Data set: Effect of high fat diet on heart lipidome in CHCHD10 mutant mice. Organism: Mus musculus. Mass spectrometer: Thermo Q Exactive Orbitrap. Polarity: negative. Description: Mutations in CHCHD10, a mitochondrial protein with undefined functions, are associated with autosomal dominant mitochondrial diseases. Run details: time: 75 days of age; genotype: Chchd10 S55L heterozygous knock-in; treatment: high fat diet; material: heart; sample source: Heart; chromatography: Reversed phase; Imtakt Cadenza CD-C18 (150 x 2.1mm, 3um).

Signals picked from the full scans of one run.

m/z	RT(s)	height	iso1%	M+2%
893.5661	971	3.7e5	48	-
801.5038	971	8.5e4	-	-
221.1539	971	7.2e4	-	-
822.4701	971	6.7e4	-	-
1571.0838	971	6.6e4	-	-
928.5436	971	6.3e4	-	-
813.5276	971	5.5e4	-	-
297.2426	971	5.2e4	-	-
695.4641	972	2.1e5	40	-
866.5467	972	1.7e5	-	-
823.4857	972	1.6e5	33	-
887.5578	972	1.5e5	37	-
994.5256	972	1.3e5	55	31
1012.5497	972	1.3e5	73	-
1054.5240	972	1.2e5	-	-
1577.0768	972	1.1e5	-	-
1003.5225	972	1.1e5	55	-
1046.5292	972	1.1e5	-	-
960.5366	972	8.8e4	-	-
1006.5329	972	6.4e4	-	-
1029.5386	972	6.0e4	-	-
826.5259	972	5.6e4	-	-
1116.4933	972	4.7e4	-	-
632.9370	972	4.4e4	-	-
362.8746	972	4.3e4	-	-
1070.4964	972	4.1e4	104	-
533.4570	972	3.9e4	-	-
836.4819	972	3.8e4	61	-
961.5496	973	1.1e5	73	-
874.4817	973	9.8e4	-	-
953.5340	973	8.2e4	50	-
650.9488	973	6.8e4	-	-
473.2817	973	6.3e4	-	-
976.5041	973	4.5e4	-	-
242.1756	973	4.3e4	-	-
820.5721	973	3.6e4	-	-
712.4923	975	1.8e5	43	-
694.4816	975	1.4e5	-	-
1039.5066	975	7.9e4	-	-
900.4715	975	6.5e4	-	-
